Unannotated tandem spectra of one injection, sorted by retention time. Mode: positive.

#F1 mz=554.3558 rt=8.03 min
peak_list <- data.frame(mz = c(117.0896, 131.0695, 175.1295, 518.3461, 525.3500, 554.3522),
  intensity = c(46, 71, 54, 80, 57, 999))

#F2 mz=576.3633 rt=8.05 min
peak_list <- data.frame(mz = c(117.0877, 131.0699, 540.8646, 576.3650),
  intensity = c(72, 67, 58, 999))

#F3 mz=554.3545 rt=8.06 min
peak_list <- data.frame(mz = c(131.0699, 175.1319, 518.3489, 525.3525, 525.8530, 554.3513),
  intensity = c(29, 51, 47, 36, 39, 999))

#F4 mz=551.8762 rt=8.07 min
peak_list <- data.frame(mz = c(175.1314, 313.2033, 331.1794, 447.2574, 525.3525, 525.8511),
  intensity = c(631, 694, 595, 843, 999, 687))

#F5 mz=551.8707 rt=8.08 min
peak_list <- data.frame(mz = c(115.0762, 117.0531, 117.0903, 371.2443, 389.2151, 389.2509, 447.2581, 525.3504),
  intensity = c(390, 355, 999, 313, 622, 500, 313, 700))

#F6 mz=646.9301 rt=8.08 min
peak_list <- data.frame(mz = c(103.0738, 117.0912, 131.0685, 175.1326, 193.1092, 613.4003, 613.9035, 643.4187),
  intensity = c(261, 168, 999, 201, 163, 766, 376, 173))

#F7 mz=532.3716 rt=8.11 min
peak_list <- data.frame(mz = c(87.0423, 99.0781, 117.0904, 496.3287, 496.8169, 529.3297),
  intensity = c(524, 386, 662, 999, 405, 400))

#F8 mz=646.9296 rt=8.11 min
peak_list <- data.frame(mz = c(103.0744, 117.0897, 131.0693, 177.1079, 613.4108, 613.8990),
  intensity = c(125, 209, 999, 187, 403, 270))

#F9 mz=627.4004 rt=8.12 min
peak_list <- data.frame(mz = c(117.0921, 131.0683, 175.1314, 201.0952, 591.3882, 591.8890, 592.3984, 624.0308, 625.0316, 627.3986),
  intensity = c(44, 331, 71, 49, 181, 112, 102, 228, 83, 999))

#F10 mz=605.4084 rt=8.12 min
peak_list <- data.frame(mz = c(131.0694, 132.0714, 477.3031, 569.3706, 569.8781, 570.3772),
  intensity = c(999, 297, 195, 941, 607, 395))

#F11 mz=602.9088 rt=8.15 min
peak_list <- data.frame(mz = c(117.0919, 131.0685, 175.1303, 230.1165, 569.3721, 569.8760, 570.3802, 599.3770),
  intensity = c(214, 999, 195, 171, 768, 811, 235, 212))

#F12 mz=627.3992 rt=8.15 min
peak_list <- data.frame(mz = c(117.0887, 131.0704, 175.1317, 591.3848, 591.8782, 624.0281, 625.0317, 627.3984),
  intensity = c(62, 228, 73, 150, 53, 333, 49, 999))

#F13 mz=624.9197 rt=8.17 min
peak_list <- data.frame(mz = c(289.9424, 331.9525, 393.9684, 413.9734, 415.9702, 455.9845, 475.9895, 477.9846, 540.0021, 558.0130, 622.0253, 623.0272),
  intensity = c(11, 14, 15, 15, 17, 15, 21, 37, 102, 31, 999, 152))

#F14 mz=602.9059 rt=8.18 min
peak_list <- data.frame(mz = c(103.0399, 103.0744, 131.0693, 157.1196, 175.1296, 323.1980, 335.1944, 569.3746, 569.8786),
  intensity = c(565, 582, 822, 582, 782, 525, 531, 999, 942))

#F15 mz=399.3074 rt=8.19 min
peak_list <- data.frame(mz = c(175.0170, 231.0771, 312.2912, 399.3063),
  intensity = c(83, 56, 47, 999))

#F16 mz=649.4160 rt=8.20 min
peak_list <- data.frame(mz = c(115.0749, 117.0890, 131.0680, 175.1331, 613.4008, 613.9052, 649.4106),
  intensity = c(58, 84, 117, 77, 88, 55, 999))

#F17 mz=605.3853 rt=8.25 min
peak_list <- data.frame(mz = c(99.0761, 103.0385, 117.0930, 131.0690, 175.1342, 233.1748, 569.3710, 605.3862),
  intensity = c(25, 37, 62, 29, 29, 42, 51, 999))

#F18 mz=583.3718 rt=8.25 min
peak_list <- data.frame(mz = c(117.0543, 117.0900, 131.0682, 175.1309, 583.3727),
  intensity = c(48, 88, 53, 44, 999))

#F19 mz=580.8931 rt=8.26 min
peak_list <- data.frame(mz = c(87.0390, 117.0904, 131.0710, 389.2057, 547.3679, 554.8868),
  intensity = c(756, 999, 850, 710, 952, 747))

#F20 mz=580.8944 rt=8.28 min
peak_list <- data.frame(mz = c(117.0905, 131.0707, 175.1317, 505.3045, 554.3634, 563.3384),
  intensity = c(999, 576, 545, 423, 668, 454))

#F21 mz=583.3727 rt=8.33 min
peak_list <- data.frame(mz = c(117.0543, 117.0897, 131.0691, 175.1309, 331.1719, 389.2123, 447.2579, 554.3697, 554.8700, 563.3358, 583.3723),
  intensity = c(30, 64, 39, 26, 33, 37, 49, 52, 44, 28, 999))

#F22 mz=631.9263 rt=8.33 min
peak_list <- data.frame(mz = c(117.0887, 131.0697, 598.3973, 598.8986, 628.3938, 628.8882),
  intensity = c(334, 999, 539, 356, 170, 174))

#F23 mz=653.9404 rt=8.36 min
peak_list <- data.frame(mz = c(117.0913, 131.0682, 175.1324, 233.1750, 620.4083),
  intensity = c(571, 999, 293, 377, 867))

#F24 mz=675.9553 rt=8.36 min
peak_list <- data.frame(mz = c(103.0728, 117.0903, 131.0690, 233.1762),
  intensity = c(240, 999, 623, 405))

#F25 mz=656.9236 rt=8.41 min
peak_list <- data.frame(mz = c(117.0907, 131.0708, 157.1211, 175.1320, 233.1707, 361.1776, 419.2285, 656.9203),
  intensity = c(130, 132, 68, 63, 60, 85, 87, 999))

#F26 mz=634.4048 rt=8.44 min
peak_list <- data.frame(mz = c(103.0366, 115.0748, 117.0895, 157.1027, 157.1198, 161.0801, 175.1319, 233.1698, 389.2500, 433.2474, 549.3095, 598.3912, 607.3586, 631.4499, 634.4050),
  intensity = c(33, 31, 91, 27, 29, 29, 27, 29, 22, 25, 22, 26, 24, 23, 999))

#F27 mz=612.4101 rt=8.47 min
peak_list <- data.frame(mz = c(115.0723, 117.0904, 131.0705, 233.1744, 389.2143, 447.2502, 576.8775),
  intensity = c(999, 942, 658, 642, 747, 666, 674))

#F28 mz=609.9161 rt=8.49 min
peak_list <- data.frame(mz = c(117.0854, 157.1024, 175.1326, 233.1729, 255.1537, 349.2130, 371.2322, 389.2512, 447.2593, 583.3976, 583.8979),
  intensity = c(638, 494, 999, 599, 483, 461, 422, 505, 494, 655, 677))

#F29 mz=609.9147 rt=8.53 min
peak_list <- data.frame(mz = c(117.0533, 117.0906, 131.0694, 175.1295, 233.1771, 325.2140, 333.1678, 389.2465, 447.2491, 505.2951, 583.3936, 583.8893),
  intensity = c(268, 999, 241, 244, 351, 226, 232, 380, 297, 259, 434, 327))

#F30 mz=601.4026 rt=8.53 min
peak_list <- data.frame(mz = c(117.0539, 117.0848, 157.1219, 175.1309, 319.1922, 320.1946, 325.2088, 337.2042, 338.1642, 338.2078, 355.2126, 447.2553, 505.2969, 563.3456),
  intensity = c(70, 58, 40, 49, 251, 72, 164, 999, 77, 319, 118, 72, 50, 43))

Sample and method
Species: Rattus norvegicus
Instrument: impact
Sample: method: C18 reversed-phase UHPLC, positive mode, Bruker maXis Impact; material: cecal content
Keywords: GNPS, Metabolomics
MassIVE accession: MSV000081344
